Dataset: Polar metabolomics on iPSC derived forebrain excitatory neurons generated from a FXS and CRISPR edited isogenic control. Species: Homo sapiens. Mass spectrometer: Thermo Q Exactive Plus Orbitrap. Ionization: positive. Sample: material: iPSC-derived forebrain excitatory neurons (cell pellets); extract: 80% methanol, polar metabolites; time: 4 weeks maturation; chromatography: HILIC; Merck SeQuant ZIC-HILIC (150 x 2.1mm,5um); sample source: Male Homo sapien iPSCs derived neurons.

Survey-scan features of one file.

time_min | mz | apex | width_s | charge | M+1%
4.54 | 90.092 | 1.0e6 | 59 | - | -
4.59 | 116.071 | 2.6e6 | 26 | 1 | 5
4.59 | 98.072 | 1.5e6 | 143 | - | -
4.59 | 73.077 | 1.4e6 | 19 | - | -
4.59 | 114.066 | 4.9e5 | 6 | - | -
4.61 | 220.118 | 3.6e7 | 22 | 1 | 9
4.61 | 242.100 | 4.4e6 | 25 | 1 | 9
4.61 | 184.097 | 6.1e5 | 23 | 1 | 10
4.73 | 104.107 | 8.8e6 | 36 | - | -
4.73 | 202.107 | 3.1e6 | 27 | 1 | 10
4.73 | 86.097 | 2.9e6 | 16 | - | -
4.73 | 130.159 | 1.1e6 | 17 | - | -
4.73 | 112.087 | 1.0e6 | 146 | - | -
4.73 | 245.095 | 9.5e5 | 25 | - | -
4.73 | 212.102 | 7.0e5 | 29 | - | -
4.73 | 120.102 | 7.0e5 | 22 | 1 | 8
4.73 | 210.134 | 6.5e5 | 17 | - | -
4.73 | 83.061 | 5.9e5 | 66 | - | -
4.73 | 111.092 | 5.1e5 | 162 | - | -
4.75 | 73.077 | 1.1e6 | 27 | - | -
4.80 | 114.066 | 5.2e6 | 14 | 1 | 4
4.85 | 103.055 | 3.2e6 | 6 | - | -
4.85 | 218.139 | 3.1e6 | 19 | 1 | 11
4.85 | 118.065 | 1.9e6 | 6 | - | -
4.90 | 120.076 | 6.7e5 | 14 | - | -
4.95 | 118.065 | 4.5e6 | 6 | 1 | 10
4.95 | 91.055 | 1.1e6 | 10 | - | -
4.97 | 144.081 | 2.9e6 | 14 | 1 | 11
4.97 | 190.086 | 1.6e6 | 14 | 1 | 11
4.99 | 166.086 | 1.7e8 | 14 | 1 | 10
4.99 | 120.081 | 1.6e8 | 14 | 1 | 0
4.99 | 121.084 | 1.5e7 | 13 | 1 | 3
4.99 | 103.055 | 1.1e7 | 11 | 1 | 9
4.99 | 149.060 | 2.4e6 | 14 | 1 | 11
4.99 | 210.050 | 1.3e6 | 22 | 1 | 11
4.99 | 107.049 | 1.3e6 | 14 | 1 | 8
4.99 | 188.068 | 5.0e5 | 14 | - | -
5.02 | 131.049 | 1.7e6 | 14 | 1 | 11
5.02 | 167.083 | 7.8e5 | 14 | - | -
5.04 | 171.113 | 3.9e6 | 104 | 1 | 9
5.04 | 120.085 | 1.0e6 | 16 | 1 | 12
5.04 | 120.087 | 5.8e5 | 13 | - | -
5.04 | 156.042 | 5.4e5 | 98 | - | -
5.07 | 88.076 | 3.9e6 | 166 | 1 | 6
5.07 | 250.051 | 1.9e6 | 33 | 1 | 8
5.07 | 208.064 | 9.3e5 | 19 | 1 | 10
5.07 | 194.085 | 7.7e5 | 27 | - | -
5.07 | 121.078 | 4.8e5 | 7 | - | -
5.09 | 234.077 | 5.0e6 | 35 | 1 | 8
5.09 | 168.069 | 1.7e6 | 48 | - | -
5.11 | 144.066 | 7.4e5 | 19 | - | -
5.14 | 73.077 | 8.4e5 | 7 | - | -
5.16 | 445.165 | 4.8e5 | 32 | - | -
5.19 | 276.196 | 1.0e6 | 205 | - | -
5.26 | 137.046 | 3.0e6 | 16 | 1 | 6
5.28 | 159.028 | 7.4e5 | 16 | 1 | 7
5.38 | 136.062 | 2.1e6 | 33 | - | -
5.38 | 73.077 | 1.3e6 | 7 | - | -
5.38 | 98.072 | 1.2e6 | 45 | - | -
5.38 | 90.092 | 1.1e6 | 32 | 1 | 5
5.38 | 112.087 | 9.2e5 | 52 | - | -
5.38 | 72.081 | 7.3e5 | 27 | - | -
5.38 | 95.061 | 7.3e5 | 61 | - | -
5.40 | 104.107 | 6.6e6 | 35 | - | -
5.40 | 74.097 | 5.4e6 | 19 | - | -
5.43 | 124.087 | 5.8e5 | 33 | 1 | 11
5.45 | 119.090 | 9.5e5 | 191 | - | -
5.45 | 83.061 | 6.2e5 | 27 | - | -
5.50 | 283.070 | 6.6e5 | 9 | - | -
5.52 | 118.086 | 1.9e7 | 188 | - | -
5.52 | 95.061 | 1.0e6 | 9 | - | -
5.52 | 93.045 | 7.8e5 | 6 | - | -
5.55 | 220.069 | 6.5e5 | 20 | - | -
5.57 | 198.080 | 2.0e6 | 17 | - | -
5.60 | 156.077 | 8.6e6 | 9 | 1 | 9
5.60 | 198.112 | 5.4e5 | 14 | - | -
5.62 | 76.076 | 5.2e5 | 16 | - | -
5.64 | 198.087 | 4.4e8 | 16 | 1 | 9
5.64 | 110.072 | 3.0e7 | 17 | 1 | 5
5.64 | 86.097 | 2.3e7 | 7 | - | -
5.64 | 436.186 | 9.5e6 | 14 | 1 | 16
5.64 | 180.077 | 6.2e6 | 16 | 1 | 10
5.64 | 83.061 | 1.8e6 | 11 | - | -
5.64 | 95.061 | 1.3e6 | 16 | - | -
5.64 | 93.045 | 1.3e6 | 9 | - | -
5.64 | 284.163 | 8.5e5 | 17 | 1 | 20
5.67 | 152.082 | 6.4e6 | 18 | 1 | 7
5.67 | 104.107 | 4.9e6 | 11 | - | -
5.67 | 199.084 | 4.2e6 | 17 | 1 | 7
5.67 | 450.193 | 1.0e6 | 28 | 1 | 25
5.69 | 477.204 | 4.3e7 | 18 | 1 | 19
5.69 | 239.146 | 6.4e5 | 14 | - | -
5.69 | 239.071 | 5.1e5 | 13 | - | -
5.71 | 239.096 | 1.9e6 | 21 | - | -
5.74 | 204.123 | 1.7e7 | 17 | 1 | 10
5.74 | 87.100 | 3.8e6 | 7 | - | -
5.74 | 715.303 | 1.6e6 | 17 | 1 | 35
5.74 | 174.149 | 1.3e6 | 17 | - | -
5.74 | 299.044 | 6.2e5 | 10 | - | -
5.76 | 239.106 | 4.4e8 | 18 | 1 | 8
5.76 | 240.104 | 2.7e6 | 18 | - | -
5.78 | 370.200 | 6.6e6 | 16 | 1 | 15
5.78 | 132.096 | 6.6e5 | 11 | - | -
5.78 | 533.124 | 6.4e5 | 26 | - | -
5.83 | 132.102 | 1.1e8 | 17 | 1 | 7
5.83 | 86.097 | 8.0e7 | 10 | 1 | 6
5.83 | 239.140 | 5.4e5 | 7 | - | -
5.86 | 737.285 | 2.4e6 | 27 | 1 | 30
5.86 | 130.159 | 2.1e6 | 13 | - | -
5.86 | 88.076 | 1.9e6 | 7 | - | -
5.88 | 86.097 | 7.1e7 | 6 | 1 | 7
5.88 | 975.383 | 6.5e5 | 23 | 1 | 41
5.90 | 204.087 | 8.5e5 | 17 | - | -
5.90 | 146.060 | 7.1e5 | 7 | - | -
5.90 | 132.098 | 6.8e5 | 10 | - | -
5.90 | 83.061 | 5.5e5 | 46 | - | -
5.93 | 499.187 | 4.7e6 | 28 | 1 | 18
5.93 | 110.072 | 4.3e6 | 6 | - | -
5.93 | 388.157 | 5.3e5 | 10 | - | -
5.95 | 150.058 | 1.1e7 | 13 | 1 | 6
5.95 | 133.032 | 4.2e6 | 14 | 1 | 6
5.95 | 443.196 | 2.9e6 | 11 | 1 | 22
5.95 | 104.053 | 1.3e6 | 16 | - | -
5.95 | 759.267 | 4.9e5 | 10 | 1 | 18
5.97 | 116.071 | 1.0e6 | 41 | - | -
5.97 | 147.113 | 9.7e5 | 33 | - | -
5.97 | 127.087 | 8.2e5 | 28 | - | -
6.00 | 188.071 | 2.8e7 | 16 | 1 | 13
6.00 | 205.097 | 1.6e7 | 16 | 1 | 7
6.00 | 261.088 | 1.0e7 | 23 | 1 | 8
6.00 | 130.159 | 3.8e6 | 19 | 1 | 9
6.00 | 277.062 | 3.2e6 | 27 | - | -
6.00 | 146.060 | 1.4e6 | 12 | 1 | 9
6.00 | 118.065 | 6.2e5 | 17 | - | -
6.02 | 159.092 | 8.0e5 | 14 | - | -
6.02 | 283.070 | 6.3e5 | 14 | 1 | 12
6.02 | 144.081 | 5.8e5 | 16 | - | -
6.02 | 472.176 | 5.4e5 | 12 | 1 | 22
6.05 | 131.118 | 2.3e6 | 21 | 1 | 9
6.07 | 418.112 | 2.8e6 | 22 | 1 | 16
6.07 | 113.108 | 6.5e5 | 12 | - | -
6.09 | 118.086 | 1.7e7 | 23 | - | -
6.09 | 104.107 | 5.3e6 | 59 | - | -
6.09 | 127.087 | 8.8e5 | 35 | - | -
6.09 | 98.072 | 8.7e5 | 43 | 1 | 6
6.09 | 125.071 | 5.3e5 | 49 | - | -
6.12 | 139.050 | 2.5e6 | 7 | 1 | 7
6.12 | 116.071 | 1.0e6 | 17 | - | -
6.19 | 188.092 | 7.3e5 | 16 | 1 | 10
6.24 | 206.104 | 8.0e6 | 28 | 1 | 9
6.24 | 90.092 | 8.5e5 | 13 | - | -
6.24 | 95.061 | 7.6e5 | 17 | - | -
6.24 | 107.061 | 5.6e5 | 25 | 1 | 9
6.29 | 157.061 | 7.3e5 | 16 | - | -
6.34 | 136.062 | 2.9e6 | 30 | 1 | 5
6.34 | 107.061 | 5.5e5 | 6 | 1 | 10
6.34 | 115.087 | 5.4e5 | 55 | - | -
6.36 | 74.097 | 4.5e6 | 32 | - | -
6.36 | 128.954 | 6.8e5 | 20 | - | -
6.38 | 88.076 | 2.9e6 | 55 | 1 | 5
6.38 | 131.118 | 2.1e6 | 19 | - | -
6.38 | 119.090 | 1.1e6 | 45 | - | -
6.38 | 90.092 | 9.3e5 | 10 | 1 | 6
6.38 | 193.118 | 6.3e5 | 16 | 1 | 11
6.43 | 81.045 | 7.3e5 | 9 | - | -
6.46 | 72.081 | 6.8e6 | 6 | - | -
6.46 | 107.061 | 5.3e5 | 25 | - | -
6.51 | 104.071 | 1.2e6 | 52 | 1 | 6
6.55 | 72.081 | 3.7e7 | 4 | 1 | 7
6.55 | 81.045 | 1.3e6 | 14 | 1 | 7
6.55 | 118.082 | 4.7e5 | 9 | - | -
6.58 | 127.050 | 5.1e6 | 14 | 1 | 6
6.60 | 168.069 | 1.5e6 | 22 | - | -
6.60 | 174.076 | 9.6e5 | 19 | 1 | 10
6.63 | 118.086 | 1.1e8 | 14 | 1 | 0
6.63 | 72.081 | 5.6e7 | 12 | 1 | 5
6.63 | 119.090 | 6.0e6 | 14 | 1 | 2
6.63 | 194.085 | 7.1e5 | 26 | - | -
6.63 | 129.102 | 7.0e5 | 19 | - | -
6.63 | 159.113 | 5.5e5 | 17 | - | -
6.65 | 162.050 | 6.0e5 | 16 | - | -
6.65 | 98.072 | 4.8e5 | 17 | - | -
6.67 | 118.090 | 5.7e5 | 16 | - | -
6.70 | 70.066 | 7.1e6 | 4 | - | -
6.70 | 73.085 | 2.2e6 | 7 | - | -
6.75 | 113.108 | 1.4e6 | 17 | - | -
6.77 | 70.066 | 2.5e7 | 6 | - | -
6.79 | 90.092 | 1.5e6 | 16 | - | -
6.82 | 283.132 | 7.1e5 | 11 | - | -
6.84 | 116.077 | 1.1e6 | 19 | - | -
6.84 | 116.058 | 9.6e5 | 14 | - | -
6.86 | 116.065 | 1.7e6 | 13 | - | -
6.86 | 138.053 | 1.4e6 | 17 | - | -
6.89 | 70.066 | 4.8e7 | 11 | 1 | 7
6.89 | 71.069 | 3.3e6 | 11 | - | -
6.89 | 160.034 | 2.1e6 | 17 | 1 | 6
6.89 | 368.166 | 1.7e6 | 13 | 1 | 29
6.89 | 384.144 | 1.1e6 | 13 | 1 | 21
6.89 | 310.107 | 8.4e5 | 13 | 1 | 13
6.91 | 116.071 | 6.7e8 | 19 | 1 | 0
6.91 | 117.074 | 3.8e7 | 19 | 1 | 2
6.91 | 250.051 | 2.0e6 | 33 | - | -
6.91 | 157.097 | 1.3e6 | 20 | - | -
6.91 | 140.068 | 8.5e5 | 19 | - | -
6.91 | 156.042 | 6.8e5 | 30 | - | -
6.94 | 192.576 | 6.3e5 | 11 | - | -
6.96 | 70.066 | 4.6e7 | 7 | 1 | 7
6.96 | 116.076 | 2.2e6 | 23 | - | -
6.96 | 116.111 | 8.6e5 | 22 | - | -
6.96 | 116.084 | 7.0e5 | 22 | - | -
7.01 | 234.077 | 4.7e6 | 71 | - | -
7.01 | 165.055 | 1.1e6 | 17 | - | -
7.01 | 123.044 | 5.1e5 | 14 | - | -
7.03 | 182.081 | 3.3e6 | 17 | 1 | 12
7.03 | 136.076 | 1.3e6 | 19 | - | -
7.06 | 70.066 | 2.0e7 | 6 | - | -
7.06 | 116.074 | 5.8e6 | 13 | - | -
7.08 | 240.095 | 9.8e5 | 17 | 1 | 12
7.10 | 118.123 | 2.3e6 | 16 | 1 | 5
7.10 | 72.081 | 1.3e6 | 17 | 1 | 7
7.10 | 87.045 | 9.5e5 | 6 | - | -
7.13 | 74.097 | 4.6e6 | 26 | - | -
7.13 | 117.068 | 7.3e5 | 7 | - | -
7.15 | 218.113 | 1.6e6 | 16 | 1 | 11
7.18 | 122.081 | 8.5e6 | 13 | 1 | 5
7.18 | 104.071 | 1.6e6 | 9 | - | -
7.18 | 90.092 | 8.7e5 | 20 | - | -
7.22 | 123.040 | 6.6e5 | 22 | - | -
7.25 | 128.954 | 6.6e5 | 17 | - | -
7.30 | 162.112 | 6.6e7 | 14 | 1 | 8
7.30 | 146.118 | 4.6e7 | 19 | 1 | 0
7.30 | 87.045 | 4.9e6 | 19 | 1 | 4
7.30 | 147.121 | 3.5e6 | 19 | 1 | 6
7.32 | 88.113 | 5.4e5 | 7 | - | -
7.34 | 139.018 | 5.4e5 | 26 | - | -
7.37 | 88.076 | 2.9e6 | 98 | - | -
7.42 | 86.097 | 1.8e6 | 48 | - | -
7.42 | 198.089 | 1.4e6 | 16 | 1 | 7
7.42 | 132.102 | 9.6e5 | 19 | - | -
7.42 | 131.118 | 8.1e5 | 12 | - | -
7.42 | 100.112 | 5.0e5 | 42 | - | -
7.44 | 136.062 | 1.2e6 | 9 | - | -
7.44 | 104.071 | 7.4e5 | 7 | - | -
7.44 | 147.022 | 5.2e5 | 9 | - | -
7.47 | 166.053 | 4.6e6 | 12 | 1 | 5
7.47 | 88.113 | 7.2e5 | 14 | 1 | 8
7.47 | 149.027 | 6.9e5 | 12 | 1 | 6
7.54 | 124.087 | 8.2e5 | 7 | 1 | 9
7.56 | 259.092 | 1.1e6 | 12 | 1 | 11
7.56 | 136.062 | 1.1e6 | 19 | 1 | 7
7.56 | 255.101 | 7.3e5 | 12 | 1 | 10
7.59 | 168.077 | 9.7e7 | 12 | 1 | 8
7.59 | 95.061 | 5.0e6 | 12 | 1 | 5
7.59 | 169.074 | 1.0e6 | 12 | 1 | 7
7.59 | 122.071 | 5.0e5 | 14 | - | -
7.61 | 120.056 | 7.5e5 | 19 | - | -
7.61 | 90.092 | 7.5e5 | 28 | - | -
7.63 | 294.118 | 1.1e6 | 12 | 1 | 11
7.68 | 282.118 | 6.1e5 | 14 | 1 | 19
7.71 | 178.123 | 3.9e6 | 66 | - | -
7.78 | 444.056 | 5.3e5 | 12 | - | -
7.80 | 338.050 | 7.4e5 | 12 | - | -
7.80 | 713.066 | 7.0e5 | 12 | 1 | 8
7.80 | 711.069 | 6.3e5 | 12 | 1 | 8
7.80 | 340.047 | 5.8e5 | 12 | - | -
7.80 | 446.053 | 5.7e5 | 12 | - | -
7.80 | 499.057 | 5.2e5 | 13 | - | -
7.83 | 102.055 | 1.4e6 | 4 | - | -
7.85 | 74.061 | 3.8e6 | 4 | - | -
7.88 | 102.055 | 1.2e7 | 4 | - | -
7.90 | 74.061 | 1.1e7 | 4 | - | -
7.90 | 205.068 | 1.4e6 | 7 | 1 | 6
7.90 | 164.029 | 1.4e6 | 19 | - | -
7.90 | 136.062 | 9.3e5 | 6 | - | -
7.90 | 132.102 | 8.3e5 | 14 | - | -
7.90 | 132.066 | 5.8e5 | 4 | - | -
7.95 | 212.095 | 3.6e7 | 36 | 1 | 8
7.95 | 120.061 | 5.3e5 | 12 | - | -
7.97 | 121.069 | 3.3e6 | 14 | 1 | 13
7.97 | 256.093 | 2.5e6 | 10 | 1 | 13
8.00 | 72.081 | 6.6e5 | 7 | - | -
8.00 | 146.081 | 5.8e5 | 13 | - | -
8.02 | 120.066 | 7.3e7 | 14 | 1 | 0
8.02 | 74.061 | 1.9e7 | 13 | 1 | 3
8.02 | 102.055 | 1.9e7 | 12 | 1 | 4
8.02 | 234.077 | 5.4e6 | 40 | 1 | 8
8.02 | 156.077 | 1.3e6 | 7 | - | -
8.02 | 84.045 | 7.2e5 | 14 | - | -
8.02 | 194.085 | 5.9e5 | 26 | 1 | 13
8.02 | 97.076 | 4.7e5 | 16 | - | -
8.04 | 132.066 | 1.6e7 | 6 | - | -
8.04 | 74.097 | 4.5e6 | 13 | - | -
8.07 | 86.060 | 1.9e6 | 4 | 1 | 8
8.09 | 110.072 | 9.9e5 | 9 | - | -
8.09 | 132.102 | 7.8e5 | 12 | - | -
8.12 | 258.110 | 7.3e7 | 14 | 1 | 9
8.12 | 86.061 | 2.6e6 | 12 | 1 | 6
8.12 | 132.071 | 1.5e6 | 9 | - | -
8.12 | 133.069 | 1.2e6 | 14 | 1 | 14
8.12 | 132.069 | 5.7e5 | 14 | - | -
8.12 | 343.164 | 5.0e5 | 16 | - | -
8.14 | 90.055 | 8.4e6 | 7 | 1 | 4
8.16 | 296.066 | 1.0e6 | 14 | 1 | 12
8.16 | 537.195 | 7.8e5 | 10 | 1 | 20
8.16 | 491.180 | 6.1e5 | 13 | 1 | 23
8.19 | 132.077 | 2.3e8 | 14 | 1 | 0
8.19 | 280.092 | 1.5e7 | 14 | 1 | 9
8.19 | 133.080 | 1.0e7 | 14 | 1 | 2
8.19 | 116.071 | 2.7e6 | 35 | - | -
8.19 | 133.074 | 2.5e6 | 13 | 1 | 6
8.19 | 113.108 | 5.9e5 | 56 | - | -
8.24 | 104.107 | 2.0e7 | 16 | 1 | 5
8.24 | 114.066 | 5.7e6 | 19 | 1 | 4
8.24 | 132.081 | 1.4e6 | 14 | - | -
8.24 | 136.048 | 4.7e5 | 20 | - | -
8.26 | 74.061 | 1.4e6 | 7 | - | -
8.26 | 84.045 | 1.3e6 | 4 | - | -
8.28 | 129.066 | 3.7e6 | 14 | 1 | 5
8.28 | 131.118 | 1.2e6 | 4 | - | -
8.28 | 123.055 | 9.6e5 | 7 | - | -
8.28 | 217.129 | 6.1e5 | 13 | - | -
8.31 | 130.050 | 2.1e7 | 4 | - | -
8.31 | 101.071 | 6.7e5 | 6 | - | -
8.31 | 348.070 | 5.2e5 | 14 | 1 | 22
8.33 | 86.097 | 1.8e6 | 26 | - | -
8.33 | 85.048 | 5.0e5 | 6 | - | -
8.36 | 119.090 | 8.6e5 | 118 | - | -
8.36 | 123.041 | 6.0e5 | 37 | 1 | 15
8.36 | 178.059 | 5.5e5 | 35 | - | -
8.36 | 229.118 | 5.3e5 | 14 | 1 | 12
8.38 | 131.118 | 1.4e6 | 19 | 1 | 8
8.38 | 191.040 | 7.6e5 | 17 | - | -
8.40 | 169.058 | 4.6e6 | 13 | 1 | 5
8.40 | 74.097 | 4.5e6 | 24 | - | -
8.40 | 123.055 | 3.3e6 | 13 | - | -
8.40 | 101.071 | 1.6e6 | 12 | 1 | 6
8.40 | 151.048 | 9.0e5 | 14 | 1 | 8
8.40 | 332.561 | 7.8e5 | 9 | - | -
8.40 | 152.032 | 6.0e5 | 14 | - | -
8.43 | 147.076 | 6.2e7 | 14 | 1 | 0
8.43 | 130.050 | 6.2e7 | 13 | 1 | 5
8.43 | 148.080 | 3.5e6 | 14 | 1 | 2
8.43 | 664.116 | 2.3e6 | 12 | 1 | 26
8.43 | 171.076 | 1.7e6 | 14 | 1 | 8
8.43 | 148.073 | 4.8e5 | 13 | - | -
8.45 | 84.045 | 1.5e7 | 10 | 1 | 5
8.45 | 110.072 | 3.9e6 | 17 | - | -
8.45 | 126.022 | 5.0e5 | 13 | - | -
8.48 | 84.045 | 1.4e7 | 10 | - | -
8.48 | 136.062 | 1.8e6 | 13 | - | -
8.48 | 146.092 | 1.4e6 | 13 | 1 | 6
8.50 | 131.053 | 3.3e6 | 9 | - | -
8.52 | 111.056 | 5.7e5 | 23 | - | -
8.55 | 365.105 | 4.9e6 | 17 | 1 | 13
8.55 | 74.097 | 4.7e6 | 7 | - | -
8.55 | 104.071 | 4.3e6 | 6 | - | -
8.55 | 136.062 | 2.0e6 | 12 | 1 | 5
8.55 | 576.193 | 1.2e6 | 20 | 1 | 25
8.55 | 133.061 | 9.5e5 | 13 | 1 | 6
8.57 | 87.045 | 2.9e6 | 4 | - | -
8.57 | 114.066 | 1.3e6 | 14 | - | -
8.57 | 123.041 | 6.4e5 | 19 | - | -
8.57 | 190.071 | 5.3e5 | 12 | 1 | 5
8.65 | 132.102 | 7.6e5 | 68 | - | -
8.67 | 86.061 | 1.3e7 | 7 | - | -
8.67 | 105.074 | 2.5e6 | 13 | 1 | 2
8.67 | 168.069 | 8.1e5 | 19 | 1 | 6
8.69 | 130.159 | 8.6e5 | 36 | - | -
8.72 | 74.097 | 4.7e6 | 17 | - | -
8.72 | 308.091 | 7.6e5 | 14 | 1 | 12
8.72 | 90.092 | 6.8e5 | 24 | - | -
8.74 | 104.071 | 5.2e7 | 14 | 1 | 4
8.74 | 87.045 | 2.1e7 | 17 | 1 | 4
8.74 | 86.061 | 1.8e7 | 14 | 1 | 4
8.74 | 128.071 | 9.9e5 | 16 | 1 | 7
8.77 | 116.071 | 2.1e6 | 10 | - | -
8.77 | 192.024 | 5.7e5 | 11 | - | -
8.79 | 104.107 | 7.0e6 | 10 | - | -
8.79 | 250.051 | 1.3e6 | 37 | 1 | 8
8.79 | 83.061 | 8.4e5 | 42 | 1 | 6
8.81 | 156.077 | 2.2e7 | 16 | 1 | 7
8.81 | 110.072 | 6.7e6 | 13 | 1 | 6
8.81 | 178.123 | 2.2e6 | 72 | - | -
8.84 | 106.050 | 4.0e6 | 9 | 1 | 5
8.84 | 238.045 | 9.3e5 | 9 | - | -
8.84 | 220.019 | 5.7e5 | 10 | - | -
8.86 | 148.060 | 4.8e7 | 11 | 1 | 0
8.86 | 130.050 | 1.9e7 | 11 | 1 | 5
8.86 | 102.055 | 3.8e6 | 11 | 1 | 4
8.86 | 149.064 | 2.7e6 | 11 | 1 | 15
8.86 | 399.144 | 2.6e6 | 11 | 1 | 16
8.86 | 216.063 | 1.3e6 | 10 | 1 | 7
8.86 | 88.040 | 6.8e5 | 23 | - | -
8.86 | 306.129 | 6.7e5 | 11 | 1 | 9
8.88 | 266.123 | 1.1e6 | 14 | 1 | 13
8.88 | 171.076 | 5.3e5 | 13 | - | -
8.91 | 84.045 | 1.0e7 | 13 | 1 | 5
8.91 | 381.103 | 4.8e5 | 9 | - | -
8.93 | 262.050 | 3.5e6 | 29 | - | -
8.93 | 116.071 | 2.4e6 | 16 | - | -
